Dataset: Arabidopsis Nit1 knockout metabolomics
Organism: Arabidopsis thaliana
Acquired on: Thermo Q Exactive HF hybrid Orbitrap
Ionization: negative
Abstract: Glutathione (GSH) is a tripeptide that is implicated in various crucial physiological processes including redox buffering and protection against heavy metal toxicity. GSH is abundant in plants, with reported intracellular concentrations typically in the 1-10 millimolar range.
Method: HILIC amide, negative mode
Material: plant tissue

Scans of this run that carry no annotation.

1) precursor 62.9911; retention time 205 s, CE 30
m/e,INTENSITY
62.9841,1000
62.9909,288

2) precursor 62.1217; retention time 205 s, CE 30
m/e,INTENSITY
61.9870,1000

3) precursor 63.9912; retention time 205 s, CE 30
m/e,INTENSITY
63.9913,1000

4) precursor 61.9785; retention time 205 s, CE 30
m/e,INTENSITY
61.9870,1000

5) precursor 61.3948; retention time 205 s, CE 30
m/e,INTENSITY
61.3953,793
61.5784,173
61.5903,90
61.8529,1000

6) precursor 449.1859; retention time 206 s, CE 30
m/e,INTENSITY
61.9870,1000

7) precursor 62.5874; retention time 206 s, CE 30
m/e,INTENSITY
61.9869,1000
62.9839,31
62.9910,9

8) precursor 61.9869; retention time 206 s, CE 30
m/e,INTENSITY
61.9870,1000

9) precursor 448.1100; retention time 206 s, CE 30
m/e,INTENSITY
61.9870,1000

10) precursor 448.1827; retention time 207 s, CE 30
m/e,INTENSITY
61.9870,1000

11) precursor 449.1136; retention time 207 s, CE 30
m/e,INTENSITY
61.9870,1000

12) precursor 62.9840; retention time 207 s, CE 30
m/e,INTENSITY
62.9841,1000
62.9910,315

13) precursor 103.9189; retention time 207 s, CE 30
m/e,INTENSITY
103.9190,1000
103.9398,6

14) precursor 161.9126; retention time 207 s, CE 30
m/e,INTENSITY
61.9871,50
115.9196,1000
161.9128,282

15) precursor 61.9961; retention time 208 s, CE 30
m/e,INTENSITY
61.9870,1000

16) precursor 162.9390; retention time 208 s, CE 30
m/e,INTENSITY
61.9870,1000
116.9197,81

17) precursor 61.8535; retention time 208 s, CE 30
m/e,INTENSITY
61.9870,1000

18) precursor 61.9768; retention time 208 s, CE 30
m/e,INTENSITY
61.9870,1000

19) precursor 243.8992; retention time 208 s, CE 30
m/e,INTENSITY
61.9870,1000
197.9059,386
243.8993,303

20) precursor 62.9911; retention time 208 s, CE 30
m/e,INTENSITY
62.9841,1000
62.9909,304

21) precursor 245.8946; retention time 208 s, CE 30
m/e,INTENSITY
61.9870,1000
199.9012,405
245.8948,432

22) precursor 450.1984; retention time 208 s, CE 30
m/e,INTENSITY
61.9870,1000
63.9913,92

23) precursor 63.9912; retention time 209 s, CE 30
m/e,INTENSITY
63.9913,1000

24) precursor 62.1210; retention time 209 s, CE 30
m/e,INTENSITY
61.9870,1000

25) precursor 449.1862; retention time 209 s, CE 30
m/e,INTENSITY
61.9870,1000

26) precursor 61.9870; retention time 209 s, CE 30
m/e,INTENSITY
61.9870,1000

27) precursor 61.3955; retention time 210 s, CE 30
m/e,INTENSITY
61.3937,742
61.3976,235
61.5801,223
61.7234,97
61.8521,1000

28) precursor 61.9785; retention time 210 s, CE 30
m/e,INTENSITY
61.9870,1000

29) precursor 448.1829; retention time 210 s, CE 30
m/e,INTENSITY
61.9870,1000

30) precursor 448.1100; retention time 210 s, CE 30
m/e,INTENSITY
61.9870,1000

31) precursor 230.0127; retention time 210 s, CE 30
m/e,INTENSITY
96.0443,149
108.0443,151
114.0008,380
142.0322,1000
186.0225,423
230.0127,916

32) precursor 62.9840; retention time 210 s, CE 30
m/e,INTENSITY
62.9841,1000
62.9910,311

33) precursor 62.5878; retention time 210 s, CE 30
m/e,INTENSITY
61.9869,1000
62.9839,28
62.9909,8

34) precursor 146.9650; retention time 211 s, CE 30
m/e,INTENSITY
61.9870,1000

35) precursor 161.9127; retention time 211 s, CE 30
m/e,INTENSITY
61.9870,48
115.9195,1000
161.9127,297

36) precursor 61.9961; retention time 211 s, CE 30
m/e,INTENSITY
61.9870,1000

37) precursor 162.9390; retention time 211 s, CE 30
m/e,INTENSITY
61.9870,1000
116.9197,95

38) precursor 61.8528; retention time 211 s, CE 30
m/e,INTENSITY
61.9870,1000

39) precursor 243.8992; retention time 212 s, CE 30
m/e,INTENSITY
61.9870,1000
197.9060,420
243.8993,339

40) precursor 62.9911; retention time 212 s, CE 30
m/e,INTENSITY
62.9841,1000
62.9908,303

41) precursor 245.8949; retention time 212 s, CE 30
m/e,INTENSITY
61.9870,1000
199.9013,379
245.8948,331

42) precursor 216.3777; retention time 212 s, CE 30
m/e,INTENSITY
61.9871,183
124.8905,694
170.8852,142
188.8937,1000

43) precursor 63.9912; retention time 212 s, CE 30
m/e,INTENSITY
63.9913,1000

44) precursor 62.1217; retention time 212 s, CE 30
m/e,INTENSITY
61.9870,1000

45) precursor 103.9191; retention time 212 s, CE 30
m/e,INTENSITY
103.9190,1000

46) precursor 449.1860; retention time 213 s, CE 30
m/e,INTENSITY
61.9870,1000

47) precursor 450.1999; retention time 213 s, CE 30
m/e,INTENSITY
61.9870,1000
63.9913,47

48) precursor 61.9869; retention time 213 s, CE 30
m/e,INTENSITY
61.9870,1000

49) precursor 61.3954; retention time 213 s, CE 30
m/e,INTENSITY
61.3938,1000
61.3977,267
61.4206,214
61.5783,287
61.8511,344
61.8551,387

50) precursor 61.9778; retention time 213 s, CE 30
m/e,INTENSITY
61.9870,1000

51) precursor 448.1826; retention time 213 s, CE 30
m/e,INTENSITY
61.9870,1000

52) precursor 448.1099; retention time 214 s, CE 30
m/e,INTENSITY
61.9870,1000

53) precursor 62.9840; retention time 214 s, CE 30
m/e,INTENSITY
62.9841,1000
62.9911,319

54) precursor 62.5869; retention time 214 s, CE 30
m/e,INTENSITY
61.9869,1000
62.9839,27
62.9909,8

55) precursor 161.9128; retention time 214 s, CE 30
m/e,INTENSITY
61.9870,44
115.9196,1000
161.9128,316

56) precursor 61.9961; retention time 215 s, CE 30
m/e,INTENSITY
61.9870,1000

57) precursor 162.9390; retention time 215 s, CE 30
m/e,INTENSITY
61.9870,1000
116.9198,71

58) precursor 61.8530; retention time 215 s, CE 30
m/e,INTENSITY
61.9870,1000

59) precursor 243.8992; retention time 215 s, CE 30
m/e,INTENSITY
61.9870,1000
197.9059,443
243.8993,427

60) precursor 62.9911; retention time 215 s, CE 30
m/e,INTENSITY
62.9841,1000
62.9909,304

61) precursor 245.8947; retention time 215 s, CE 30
m/e,INTENSITY
61.9870,1000
199.9013,407
245.8948,394

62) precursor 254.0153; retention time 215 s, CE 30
m/e,INTENSITY
61.9870,1000
161.9125,52

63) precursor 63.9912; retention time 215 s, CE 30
m/e,INTENSITY
63.9913,1000

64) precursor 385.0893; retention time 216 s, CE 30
m/e,INTENSITY
61.9870,1000
205.0500,44

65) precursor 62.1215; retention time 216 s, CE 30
m/e,INTENSITY
61.9870,1000

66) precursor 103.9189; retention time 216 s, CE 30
m/e,INTENSITY
103.8981,5
103.9190,1000

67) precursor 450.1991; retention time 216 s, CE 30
m/e,INTENSITY
61.9870,1000
63.9912,46
146.9651,41

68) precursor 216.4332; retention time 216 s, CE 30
m/e,INTENSITY
105.8570,196
124.8901,1000
149.1891,218
166.1091,181
170.8834,280
188.8949,866

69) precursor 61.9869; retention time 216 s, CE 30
m/e,INTENSITY
61.9870,1000

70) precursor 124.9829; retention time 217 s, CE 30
m/e,INTENSITY
61.9870,1000
96.9919,45

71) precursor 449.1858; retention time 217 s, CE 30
m/e,INTENSITY
61.9870,1000

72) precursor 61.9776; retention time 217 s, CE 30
m/e,INTENSITY
61.9870,1000

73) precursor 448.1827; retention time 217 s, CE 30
m/e,INTENSITY
61.9870,1000

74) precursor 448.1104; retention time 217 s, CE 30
m/e,INTENSITY
61.9870,1000

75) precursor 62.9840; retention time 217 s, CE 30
m/e,INTENSITY
62.9841,1000
62.9909,303

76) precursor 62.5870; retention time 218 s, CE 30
m/e,INTENSITY
61.9869,1000
62.9839,30
62.9910,9

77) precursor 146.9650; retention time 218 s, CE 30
m/e,INTENSITY
61.9870,1000

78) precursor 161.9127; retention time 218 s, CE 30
m/e,INTENSITY
115.9196,1000
161.9128,281

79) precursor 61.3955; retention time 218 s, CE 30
m/e,INTENSITY
61.3935,1000
61.3976,473
61.5802,368
61.8509,589
61.8551,544

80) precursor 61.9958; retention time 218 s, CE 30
m/e,INTENSITY
61.9870,1000

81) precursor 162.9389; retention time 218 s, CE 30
m/e,INTENSITY
61.9870,1000
116.9197,85

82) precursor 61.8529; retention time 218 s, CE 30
m/e,INTENSITY
61.9870,1000

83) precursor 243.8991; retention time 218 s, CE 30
m/e,INTENSITY
61.9870,1000
197.9059,421
243.8993,428

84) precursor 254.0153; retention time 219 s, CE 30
m/e,INTENSITY
61.9870,1000
161.9130,46

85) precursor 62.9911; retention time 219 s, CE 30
m/e,INTENSITY
62.9841,1000
62.9910,307

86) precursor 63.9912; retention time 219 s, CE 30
m/e,INTENSITY
63.9913,1000

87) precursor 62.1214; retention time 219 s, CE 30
m/e,INTENSITY
61.9870,1000

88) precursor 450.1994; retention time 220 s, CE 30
m/e,INTENSITY
61.9870,1000
146.9647,45

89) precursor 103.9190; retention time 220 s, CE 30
m/e,INTENSITY
103.9190,1000
103.9397,6

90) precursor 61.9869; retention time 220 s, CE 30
m/e,INTENSITY
61.9870,1000

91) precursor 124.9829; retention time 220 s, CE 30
m/e,INTENSITY
57.7603,55
58.8695,58
61.9871,1000
96.9922,68

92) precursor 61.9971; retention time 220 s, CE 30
m/e,INTENSITY
61.9870,1000

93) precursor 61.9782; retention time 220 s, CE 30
m/e,INTENSITY
61.9870,1000

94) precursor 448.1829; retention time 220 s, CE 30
m/e,INTENSITY
61.9870,1000

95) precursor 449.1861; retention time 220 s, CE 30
m/e,INTENSITY
61.9870,1000

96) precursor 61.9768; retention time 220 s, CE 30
m/e,INTENSITY
61.9870,1000

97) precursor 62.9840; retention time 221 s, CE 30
m/e,INTENSITY
62.9841,1000
62.9909,299

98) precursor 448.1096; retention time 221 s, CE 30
m/e,INTENSITY
61.9870,1000

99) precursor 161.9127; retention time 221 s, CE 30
m/e,INTENSITY
115.9195,1000
161.9128,263

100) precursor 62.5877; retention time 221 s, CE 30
m/e,INTENSITY
61.9869,1000
62.9839,32
62.9911,10
